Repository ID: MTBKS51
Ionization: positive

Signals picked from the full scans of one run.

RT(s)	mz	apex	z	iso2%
250	193.049	5.0e1	-	-
251	353.168	3.9e1	-	-
251	110.018	3.5e1	-	-
255	648.057	8.6e1	-	-
255	162.055	4.4e1	-	-
255	487.017	3.4e1	-	-
256	340.152	8.5e1	-	-
256	417.062	5.6e1	-	-
256	377.041	4.6e1	-	-
256	127.039	4.9e1	-	-
257	376.046	4.4e1	-	-
257	154.984	4.4e1	-	-
258	537.191	4.6e1	-	-
259	186.955	7.2e1	-	-
260	235.622	1.5e2	-	-
262	575.166	9.7e1	-	-
262	207.139	9.1e1	-	-
263	520.325	4.9e1	-	-
263	369.187	4.3e1	-	-
263	102.016	3.9e1	-	-
263	182.979	3.4e1	-	-
263	421.108	4.3e1	-	-
265	512.196	9.2e1	-	-
265	102.014	5.4e1	-	-
266	421.008	5.9e1	-	-
266	130.066	1.1e2	1	-
267	208.083	1.2e2	-	-
267	423.048	1.2e2	-	-
267	504.002	7.0e1	1	-
267	452.024	5.8e1	-	-
267	110.096	4.3e1	-	-
267	534.975	3.5e1	-	-
267	370.131	8.3e1	-	-
267	441.174	3.5e1	-	-
267	310.133	3.5e1	-	-
268	235.180	6.2e1	-	-
268	386.125	3.6e1	-	-
269	512.191	4.8e1	1	-
269	154.993	3.8e1	-	-
271	158.006	1.1e2	-	-
272	165.128	8.3e1	-	-
272	123.084	3.8e1	-	-
272	147.117	3.7e1	-	-
272	149.094	3.4e1	-	-
273	141.960	9.5e1	-	-
273	189.130	6.0e1	-	-
273	411.149	4.0e1	-	-
273	575.162	4.5e1	-	-
277	961.358	6.0e1	1	-
278	977.350	3.5e1	-	-
281	219.103	5.2e1	-	-
282	783.283	1.0e2	1	-
282	110.019	3.8e1	-	-
282	512.197	4.9e1	-	-
284	102.015	5.7e1	-	-
284	207.065	4.6e1	-	-
284	154.988	4.0e1	-	-
285	186.958	8.6e1	-	-
286	343.115	3.4e1	-	-
287	450.189	1.3e2	-	-
287	355.114	8.3e1	-	-
287	443.109	6.4e1	-	-
287	454.042	5.1e1	-	-
287	325.105	4.6e1	-	-
287	472.058	1.3e2	-	-
287	155.071	1.2e2	-	-
287	257.100	9.3e1	-	-
287	464.210	6.3e1	-	-
287	137.059	3.3e1	-	-
288	457.099	1.4e2	-	-
288	188.111	5.2e1	-	-
288	111.983	4.4e1	-	-
290	154.991	4.3e1	-	-
292	1038.233	7.1e1	1	-
292	413.005	7.0e1	-	-
292	589.105	4.8e1	-	-
292	1414.203	1.5e2	-	-
292	987.173	1.5e2	-	-
292	363.064	1.4e2	1	-
292	503.109	9.0e1	-	-
292	412.004	7.5e1	-	-
292	229.976	7.1e1	-	-
292	1413.199	6.7e1	-	-
292	695.131	6.2e1	-	-
292	331.113	6.0e1	-	-
292	426.151	5.9e1	-	-
292	499.063	5.6e1	-	-
292	1021.208	5.3e1	-	-
292	369.095	5.1e1	-	-
292	696.138	5.1e1	-	-
292	601.043	4.7e1	-	-
292	1143.172	4.5e1	-	-
292	731.132	4.1e1	-	-
292	397.010	3.6e1	-	-
292	147.046	3.4e1	-	-
293	207.289	1.2e2	-	-
293	1079.135	1.2e2	1	-
293	1059.110	1.1e2	1	-
293	545.117	1.0e2	-	-
293	619.060	8.5e1	-	-
293	739.070	7.9e1	-	-
293	531.101	7.8e1	-	-
293	355.063	7.5e1	-	-
293	665.115	7.4e1	-	-
293	393.054	6.7e1	-	-
293	696.146	6.1e1	-	-
293	1387.230	5.8e1	-	-
293	1399.182	4.8e1	1	-
293	1228.126	4.6e1	-	-
293	1043.181	4.3e1	-	-
293	559.086	3.7e1	-	-
293	885.178	3.5e1	-	-
293	395.002	1.5e2	-	-
293	339.069	1.0e2	-	-
293	327.069	7.3e1	-	-
293	391.056	5.7e1	-	-
293	440.008	4.3e1	-	-
293	367.010	3.8e1	-	-
293	809.295	3.5e1	-	-
293	380.040	3.3e1	-	-
294	350.005	1.3e2	-	-
295	469.173	1.4e2	-	-
296	251.184	4.7e1	-	-
296	871.299	3.4e1	-	-
296	416.127	9.9e1	-	-
296	132.049	8.7e1	-	-
296	550.001	7.3e1	-	-
296	469.038	5.7e1	-	-
296	860.098	4.8e1	1	-
296	251.188	4.5e1	-	-
297	890.064	1.0e2	1	-
297	229.979	6.5e1	-	-
297	1076.117	5.5e1	-	-
297	680.123	3.3e1	-	-
297	379.038	1.4e2	-	-
297	339.065	1.2e2	-	-
297	719.078	9.9e1	-	-
297	393.996	8.7e1	-	-
297	372.127	8.2e1	-	-
297	1046.174	5.9e1	-	-
297	207.480	3.7e1	-	-
298	207.418	7.2e1	-	-
298	733.062	6.5e1	-	-
298	398.994	3.6e1	-	-
300	209.157	4.2e1	-	-
302	186.957	7.6e1	-	-
303	341.133	6.8e1	-	-
303	191.034	5.4e1	-	-
303	538.218	4.1e1	-	-
303	718.248	4.1e1	-	-
303	111.986	3.4e1	-	-
303	111.983	3.4e1	-	-
304	182.191	9.3e1	1	-
306	335.058	3.7e1	-	-
306	559.188	3.4e1	-	-
307	102.015	5.3e1	-	-
307	191.144	4.8e1	-	-
308	154.992	4.5e1	-	-
308	182.081	3.8e1	-	-
311	223.102	1.0e2	-	-
311	849.224	5.2e1	-	-
311	440.068	3.8e1	-	-
311	366.132	3.5e1	-	-
312	408.103	1.4e2	-	-
312	204.087	1.1e2	-	-
312	847.222	1.1e2	-	-
312	188.110	1.1e2	-	-
312	224.096	9.4e1	-	-
312	238.095	8.9e1	-	-
312	400.140	8.3e1	-	-
312	517.017	5.8e1	-	-
312	488.062	5.0e1	-	-
312	406.117	4.3e1	-	-
312	522.012	4.5e1	-	-
312	191.141	4.3e1	-	-
313	209.153	1.0e2	-	-
313	981.330	4.6e1	1	29
313	371.205	3.7e1	-	-
315	472.152	5.1e1	-	-
315	149.047	4.3e1	-	-
316	502.163	3.4e1	-	-
318	171.994	3.3e1	-	-
319	747.300	5.0e1	1	-
320	823.315	4.2e1	-	-
321	839.313	8.5e1	1	23
321	191.144	3.4e1	-	-
322	647.108	3.3e1	-	-
322	186.957	9.2e1	-	-
323	102.015	5.9e1	-	-
324	502.160	1.0e2	-	-
324	154.990	4.6e1	-	-
325	592.164	1.4e2	1	17
325	1202.347	8.6e1	1	-
325	207.065	7.8e1	-	-
325	692.081	4.0e1	-	-
326	130.010	6.6e1	-	-
328	159.965	3.5e1	-	-
329	130.008	6.9e1	-	-
331	871.299	4.2e1	-	-
333	113.965	1.5e2	-	-
338	158.004	1.1e2	-	-
339	159.968	3.3e1	-	-
341	182.978	3.9e1	-	-
342	575.164	8.0e1	-	-
342	154.991	5.2e1	-	-
343	207.156	4.8e1	-	-
344	207.064	3.6e1	-	-
345	209.154	3.7e1	-	-
346	457.199	7.3e1	-	-
346	747.304	5.8e1	-	-
349	186.960	8.7e1	-	-
349	102.015	5.1e1	-	-
350	154.993	4.1e1	-	-
351	111.985	4.4e1	-	-
353	478.113	1.4e2	-	-
353	955.205	1.2e2	1	36
353	531.031	1.0e2	-	-
353	892.274	7.2e1	1	-
353	929.178	4.5e1	-	-
354	202.125	1.4e2	1	-
354	524.123	1.0e2	-	-
354	502.074	9.2e1	1	-
354	766.123	8.0e1	-	-
354	516.060	7.6e1	-	-
354	1026.142	6.4e1	1	48
354	186.131	5.3e1	-	-
354	972.238	5.1e1	-	-
354	891.252	5.1e1	-	-
354	430.138	4.2e1	-	-
354	672.139	3.9e1	-	-
354	582.012	3.8e1	-	-
354	1352.353	3.4e1	-	-
354	414.154	1.5e2	-	-
354	434.065	1.3e2	1	-
354	899.216	6.5e1	-	-
354	1009.123	5.3e1	1	-
354	170.100	4.8e1	-	-
354	1026.157	4.8e1	-	-
354	1025.151	3.9e1	-	-
355	533.038	1.1e2	-	-
355	420.140	6.4e1	-	-
355	714.279	5.9e1	-	-
355	454.080	5.5e1	-	-
355	380.152	5.4e1	-	-
355	535.029	5.2e1	-	-
355	121.103	4.2e1	-	-
355	252.109	1.4e2	-	-
355	837.325	1.2e2	1	20
355	474.147	6.5e1	-	-
355	523.124	6.2e1	-	-
355	525.129	4.2e1	-	-
355	121.101	4.0e1	-	-
358	575.169	3.8e1	-	-
359	635.254	1.2e2	1	16
360	325.105	8.4e1	-	-
362	154.990	4.9e1	-	-
364	159.964	3.6e1	-	-
364	102.015	4.8e1	-	-
367	186.959	1.0e2	-	-
367	543.194	1.0e2	-	-
370	575.163	9.6e1	1	-
371	661.271	5.1e1	-	-
373	159.967	3.4e1	-	-
373	130.968	1.2e2	1	-
373	855.309	4.6e1	-	-
375	159.965	3.4e1	-	-
377	575.169	6.9e1	-	-
377	111.986	4.4e1	-	-
378	102.014	5.1e1	-	-
380	596.103	5.1e1	-	-
381	525.185	8.5e1	-	-
382	525.179	6.1e1	-	-
385	111.983	4.0e1	-	-
386	156.971	3.4e1	-	-
392	159.967	3.4e1	-	-
394	112.963	3.6e1	-	-
399	154.990	5.2e1	-	-
399	647.249	5.9e1	-	-
404	111.983	4.1e1	-	-
406	102.014	5.0e1	-	-
409	111.986	4.3e1	-	-
416	111.984	4.7e1	-	-
418	156.971	3.5e1	-	-
418	182.982	3.4e1	-	-
420	154.990	6.3e1	-	-
429	169.977	3.4e1	-	-
430	182.982	4.5e1	-	-
434	111.985	5.0e1	-	-
435	171.996	3.4e1	-	-
435	159.967	3.5e1	-	-
437	154.994	5.0e1	-	-
437	141.961	9.5e1	1	-
438	186.958	1.1e2	1	-
438	226.181	5.0e1	-	-
440	154.986	5.9e1	-	-
442	102.017	5.0e1	-	-
445	143.043	3.7e1	-	-
447	159.965	3.7e1	-	-
448	154.994	4.7e1	-	-
449	130.968	1.2e2	-	-
451	169.978	3.3e1	-	-
455	156.974	3.5e1	-	-
459	143.040	3.8e1	-	-
461	169.977	3.6e1	-	-
464	130.009	8.8e1	-	-
466	102.015	4.6e1	-	-
467	154.993	4.3e1	-	-
467	169.981	3.4e1	-	-
469	154.990	5.7e1	-	-
472	182.976	3.6e1	-	-
474	111.983	4.3e1	-	-
476	154.990	6.3e1	-	-
477	171.995	3.6e1	-	-
478	317.051	4.5e1	-	-
478	335.055	4.3e1	-	-
479	186.958	1.2e2	-	-
479	128.953	9.9e1	-	-
479	482.217	8.1e1	-	-
480	102.019	5.6e1	-	-
480	111.984	4.5e1	-	-
481	518.101	4.7e1	-	-
481	184.981	3.5e1	-	-
483	159.967	3.5e1	-	-
484	182.979	4.7e1	-	-
485	102.015	4.8e1	-	-
488	156.972	3.8e1	-	-
492	169.979	3.4e1	-	-
493	102.016	4.4e1	-	-
493	228.196	7.8e1	-	-
494	184.983	3.4e1	-	-
494	482.213	3.4e1	-	-
494	111.986	4.2e1	-	-
495	159.972	3.4e1	-	-
497	228.195	6.1e1	-	-
499	171.994	3.4e1	-	-
500	228.198	5.1e1	-	-
502	102.014	5.1e1	-	-
502	169.979	3.9e1	-	-
503	182.985	3.4e1	-	-
505	154.988	5.6e1	-	-
506	102.017	4.8e1	-	-
508	159.968	3.7e1	-	-
510	154.990	5.2e1	-	-
510	184.983	3.3e1	-	-
512	102.013	4.3e1	-	-
514	154.987	5.3e1	-	-
514	182.981	4.5e1	-	-
515	158.004	1.2e2	-	-
516	115.967	3.4e1	-	-
518	186.959	1.2e2	-	-
524	102.014	4.3e1	-	-
526	102.018	4.8e1	-	-
531	182.978	4.7e1	-	-
534	301.285	5.1e1	-	-
535	141.964	7.8e1	-	-
537	474.240	1.4e2	-	-
537	409.156	8.9e1	-	-
537	488.257	5.2e1	-	-
538	121.066	1.2e2	1	-
538	267.123	1.2e2	1	-
538	466.214	1.1e2	1	-
538	486.087	7.8e1	-	-
538	281.101	6.1e1	-	-
539	369.165	5.1e1	-	-
539	475.243	4.7e1	-	-
539	425.130	7.3e1	-	-
539	487.091	5.4e1	-	-
539	159.967	3.4e1	-	-
541	419.219	8.9e1	-	-
542	111.982	3.7e1	-	-
543	486.091	5.9e1	-	-
543	171.994	3.4e1	-	-
543	433.231	3.4e1	-	-
545	154.988	5.0e1	-	-
545	405.210	4.1e1	-	-
546	281.101	3.6e1	-	-
547	466.211	4.5e1	-	-
548	486.089	4.5e1	-	-
551	474.238	7.6e1	-	-
551	409.158	5.5e1	-	-
551	186.958	1.2e2	-	-
554	486.091	4.8e1	-	-
554	182.977	4.4e1	-	-
555	184.984	3.4e1	1	-
555	281.103	3.4e1	-	-
557	466.209	4.1e1	-	-
559	432.236	8.3e1	-	-
559	409.154	5.1e1	-	-
562	242.284	7.1e1	-	-
562	111.985	4.7e1	-	-
563	102.016	5.4e1	-	-
565	154.991	6.3e1	-	-
566	115.966	3.4e1	-	-
567	139.990	3.6e1	-	-
569	184.985	4.0e1	-	-
569	159.968	3.5e1	-	-
569	115.966	3.4e1	-	-
570	154.989	5.0e1	-	-
570	111.986	3.9e1	-	-
571	169.979	3.7e1	-	-
